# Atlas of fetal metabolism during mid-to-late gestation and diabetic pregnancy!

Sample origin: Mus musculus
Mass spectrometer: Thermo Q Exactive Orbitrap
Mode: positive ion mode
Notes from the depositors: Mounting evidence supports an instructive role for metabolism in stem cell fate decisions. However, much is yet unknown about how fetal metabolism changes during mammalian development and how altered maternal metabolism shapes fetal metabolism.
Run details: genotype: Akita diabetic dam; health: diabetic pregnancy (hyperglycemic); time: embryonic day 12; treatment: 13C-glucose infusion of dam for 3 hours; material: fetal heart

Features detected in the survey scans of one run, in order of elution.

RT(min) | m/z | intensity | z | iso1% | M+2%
5.69 | 352.1709 | 5.6e4 | - | - | -
5.69 | 277.0851 | 3.8e4 | - | - | -
5.69 | 187.0712 | 2.6e4 | - | - | -
5.69 | 422.1826 | 2.6e4 | - | - | -
5.69 | 111.0210 | 1.8e4 | - | - | -
5.69 | 439.2104 | 1.4e4 | - | - | -
5.69 | 281.1131 | 1.2e4 | - | - | -
5.74 | 70.0658 | 2.1e5 | - | - | -
5.74 | 188.0916 | 1.6e5 | 1 | 16 | -
5.74 | 118.0500 | 8.9e4 | - | - | -
5.74 | 190.0984 | 5.8e4 | - | - | -
5.74 | 589.2197 | 5.1e4 | - | - | -
5.74 | 394.0924 | 5.0e4 | - | - | -
5.74 | 100.0397 | 4.8e4 | - | - | -
5.74 | 358.1064 | 3.4e4 | - | - | -
5.74 | 84.0813 | 2.4e4 | - | - | -
5.74 | 238.1071 | 2.2e4 | - | - | -
5.74 | 337.1601 | 2.2e4 | - | - | -
5.74 | 155.0103 | 1.9e4 | - | - | -
5.79 | 194.1022 | 2.5e5 | - | - | -
5.79 | 267.1196 | 8.6e4 | - | - | -
5.79 | 456.1033 | 4.0e4 | - | - | -
5.79 | 350.1552 | 3.8e4 | - | - | -
5.79 | 113.1079 | 2.5e4 | - | - | -
5.85 | 400.1144 | 2.2e5 | 1 | 16 | -
5.85 | 203.1389 | 1.0e5 | - | - | -
5.85 | 267.0584 | 4.7e4 | - | - | -
5.85 | 219.1337 | 4.6e4 | - | - | -
5.85 | 257.0742 | 3.3e4 | - | - | -
5.85 | 170.1176 | 2.7e4 | - | - | -
5.85 | 611.2020 | 2.6e4 | - | - | -
5.85 | 192.1230 | 2.5e4 | - | - | -
5.85 | 376.1170 | 1.9e4 | - | - | -
5.85 | 285.1654 | 1.9e4 | - | - | -
5.90 | 116.0635 | 2.5e5 | - | - | -
5.90 | 482.1545 | 2.1e5 | 1 | 17 | -
5.90 | 354.2017 | 9.6e4 | 1 | 20 | -
5.90 | 309.1473 | 6.1e4 | - | - | -
5.90 | 416.0880 | 4.6e4 | - | - | -
5.90 | 212.0142 | 4.0e4 | - | - | -
5.90 | 504.1367 | 3.8e4 | - | - | -
5.90 | 133.0794 | 2.7e4 | - | - | -
5.90 | 171.0893 | 2.5e4 | - | - | -
5.95 | 116.0781 | 2.5e5 | - | - | -
5.95 | 189.1232 | 2.3e5 | 1 | 12 | -
5.95 | 160.0344 | 1.2e5 | - | - | -
5.95 | 286.1756 | 1.2e5 | - | - | -
5.95 | 212.1778 | 7.8e4 | - | - | -
5.95 | 786.1634 | 6.9e4 | 1 | 41 | -
5.95 | 120.0843 | 5.6e4 | - | - | -
5.95 | 498.2803 | 4.7e4 | - | - | -
5.95 | 729.2427 | 4.0e4 | - | - | -
5.95 | 211.1053 | 3.1e4 | - | - | -
5.95 | 198.0888 | 3.1e4 | - | - | -
5.95 | 174.0385 | 1.5e4 | - | - | -
6.00 | 253.1156 | 9.2e4 | - | - | -
6.00 | 381.1794 | 5.5e4 | - | - | -
6.00 | 216.0863 | 4.0e4 | - | - | -
6.00 | 90.0919 | 3.0e4 | - | - | -
6.00 | 275.0976 | 3.0e4 | - | - | -
6.05 | 229.1544 | 2.8e5 | 1 | 14 | -
6.05 | 343.2335 | 2.2e5 | - | - | -
6.05 | 122.0755 | 2.0e5 | - | - | -
6.05 | 173.0919 | 1.5e5 | - | - | -
6.05 | 154.0263 | 1.1e5 | - | - | -
6.05 | 248.1238 | 9.1e4 | - | - | -
6.05 | 422.1584 | 5.2e4 | - | - | -
6.05 | 232.1312 | 2.6e4 | - | - | -
6.11 | 116.1704 | 1.4e5 | - | - | -
6.11 | 122.0620 | 1.1e5 | - | - | -
6.11 | 172.1202 | 1.0e5 | - | - | -
6.11 | 116.0898 | 9.3e4 | - | - | -
6.11 | 445.1644 | 6.8e4 | - | - | -
6.11 | 116.0925 | 5.8e4 | - | - | -
6.11 | 284.0985 | 5.3e4 | - | - | -
6.11 | 157.0971 | 4.7e4 | - | - | -
6.11 | 244.1290 | 4.5e4 | - | - | -
6.11 | 326.0140 | 4.3e4 | - | - | -
6.16 | 273.1225 | 2.6e5 | - | - | -
6.16 | 136.0757 | 1.9e5 | - | - | -
6.16 | 250.1442 | 1.7e5 | - | - | -
6.16 | 115.0505 | 1.6e5 | - | - | -
6.16 | 369.2126 | 1.2e5 | - | - | -
6.16 | 226.0448 | 1.1e5 | - | - | -
6.16 | 204.0630 | 7.9e4 | - | - | -
6.16 | 272.1262 | 7.9e4 | - | - | -
6.16 | 121.9736 | 6.2e4 | - | - | -
6.16 | 393.1533 | 6.1e4 | - | - | -
6.16 | 119.0492 | 4.2e4 | - | - | -
6.16 | 155.0426 | 3.5e4 | - | - | -
6.21 | 123.0784 | 2.6e5 | - | - | -
6.21 | 165.0546 | 2.4e5 | - | - | -
6.21 | 200.0583 | 2.0e5 | - | - | -
6.21 | 161.0919 | 1.8e5 | - | - | -
6.21 | 162.0815 | 1.6e5 | - | - | -
6.21 | 160.1863 | 1.3e5 | - | - | -
6.21 | 411.1458 | 1.0e5 | - | - | -
6.21 | 737.2488 | 9.2e4 | 1 | 56 | -
6.21 | 272.0795 | 6.8e4 | - | - | -
6.21 | 209.0685 | 5.6e4 | - | - | -
6.21 | 292.1862 | 4.7e4 | - | - | -
6.21 | 116.1435 | 4.6e4 | - | - | -
6.27 | 122.1181 | 2.3e5 | - | - | -
6.27 | 161.1303 | 1.8e5 | - | - | -
6.27 | 254.1232 | 1.6e5 | - | - | -
6.27 | 122.0873 | 1.5e5 | - | - | -
6.27 | 160.1213 | 1.1e5 | - | - | -
6.27 | 102.0917 | 6.9e4 | - | - | -
6.27 | 360.2126 | 5.6e4 | - | - | -
6.27 | 203.1024 | 5.1e4 | - | - | -
6.27 | 255.1548 | 5.1e4 | - | - | -
6.27 | 281.1015 | 4.6e4 | - | - | -
6.27 | 104.0592 | 4.6e4 | - | - | -
6.27 | 103.0394 | 3.5e4 | - | - | -
6.27 | 100.1121 | 3.4e4 | - | - | -
6.27 | 344.1336 | 3.1e4 | - | - | -
6.32 | 122.0715 | 1.2e5 | - | - | -
6.32 | 201.1232 | 7.9e4 | - | - | -
6.32 | 350.1012 | 7.0e4 | - | - | -
6.32 | 123.0405 | 5.8e4 | - | - | -
6.32 | 148.0424 | 5.1e4 | - | - | -
6.37 | 122.0902 | 1.6e5 | - | - | -
6.37 | 160.1464 | 1.6e5 | - | - | -
6.37 | 188.0350 | 1.4e5 | - | - | -
6.37 | 160.1182 | 1.1e5 | - | - | -
6.37 | 213.0634 | 9.6e4 | - | - | -
6.37 | 279.1007 | 6.7e4 | - | - | -
6.37 | 85.0283 | 4.2e4 | - | - | -
6.42 | 160.1423 | 1.2e5 | - | - | -
6.42 | 144.1018 | 5.9e4 | - | - | -
6.48 | 364.1168 | 2.4e5 | 1 | 22 | -
6.48 | 260.0739 | 1.1e5 | - | - | -
6.48 | 247.1287 | 7.6e4 | - | - | -
6.48 | 386.0986 | 7.5e4 | - | - | -
6.48 | 385.1284 | 6.2e4 | - | - | -
6.48 | 129.0659 | 5.7e4 | - | - | -
6.53 | 220.0814 | 1.1e5 | - | - | -
6.53 | 181.0080 | 5.2e4 | - | - | -
6.53 | 719.2397 | 3.8e4 | - | - | -
6.58 | 291.0214 | 4.4e4 | - | - | -
6.58 | 341.1552 | 3.0e4 | - | - | -
6.58 | 164.0667 | 2.7e4 | - | - | -
6.58 | 168.1230 | 2.3e4 | - | - | -
6.58 | 401.2475 | 2.2e4 | - | - | -
6.58 | 118.0688 | 2.1e4 | - | - | -
6.58 | 502.1092 | 1.9e4 | - | - | -
6.58 | 150.0759 | 1.8e4 | - | - | -
6.64 | 269.0394 | 1.9e5 | - | - | -
6.64 | 199.0366 | 1.4e5 | - | - | -
6.64 | 192.1230 | 9.8e4 | - | - | -
6.64 | 350.1208 | 4.9e4 | - | - | -
6.64 | 480.1275 | 4.2e4 | - | - | -
6.64 | 100.0761 | 3.8e4 | - | - | -
6.64 | 266.1232 | 3.7e4 | - | - | -
6.64 | 276.1441 | 3.0e4 | - | - | -
6.64 | 342.2020 | 2.7e4 | - | - | -
6.64 | 216.0630 | 2.5e4 | - | - | -
6.64 | 302.0995 | 2.3e4 | - | - | -
6.64 | 118.0723 | 1.9e4 | - | - | -
6.64 | 213.0156 | 1.8e4 | - | - | -
6.64 | 191.1107 | 1.8e4 | - | - | -
6.64 | 131.0816 | 1.7e4 | - | - | -
6.64 | 201.1122 | 1.3e4 | - | - | -
6.64 | 277.0892 | 1.3e4 | - | - | -
6.69 | 262.1284 | 1.4e5 | 1 | 19 | -
6.69 | 408.1433 | 9.3e4 | 1 | 20 | -
6.69 | 185.0559 | 3.9e4 | - | - | -
6.69 | 175.0965 | 3.7e4 | - | - | -
6.69 | 755.2168 | 3.6e4 | - | - | -
6.69 | 430.1250 | 2.7e4 | - | - | -
6.69 | 279.1184 | 2.5e4 | - | - | -
6.69 | 204.0979 | 2.5e4 | - | - | -
6.69 | 298.0966 | 2.3e4 | - | - | -
6.69 | 328.1054 | 2.3e4 | - | - | -
6.69 | 155.0451 | 2.0e4 | - | - | -
6.69 | 334.1394 | 2.0e4 | - | - | -
6.69 | 773.2264 | 1.9e4 | - | - | -
6.69 | 213.1596 | 1.7e4 | - | - | -
6.75 | 259.0924 | 5.8e4 | - | - | -
6.75 | 810.1328 | 3.0e4 | - | - | -
6.75 | 246.1334 | 2.4e4 | - | - | -
6.80 | 189.1065 | 2.5e5 | - | - | -
6.80 | 413.0970 | 1.0e5 | - | - | -
6.80 | 322.1064 | 9.5e4 | - | - | -
6.80 | 220.1178 | 8.9e4 | - | - | -
6.80 | 208.0782 | 7.8e4 | - | - | -
6.80 | 221.0422 | 6.7e4 | - | - | -
6.80 | 176.1281 | 6.2e4 | - | - | -
6.80 | 286.1146 | 5.9e4 | - | - | -
6.80 | 203.0914 | 5.8e4 | - | - | -
6.80 | 147.0652 | 5.7e4 | - | - | -
6.80 | 212.0541 | 5.6e4 | - | - | -
6.80 | 720.0196 | 5.0e4 | - | - | -
6.80 | 212.1367 | 4.7e4 | - | - | -
6.80 | 286.1489 | 4.0e4 | - | - | -
6.80 | 309.0417 | 4.0e4 | - | - | -
6.80 | 225.0735 | 3.9e4 | - | - | -
6.80 | 195.0878 | 3.9e4 | - | - | -
6.80 | 304.0867 | 3.9e4 | - | - | -
6.80 | 292.0353 | 3.8e4 | - | - | -
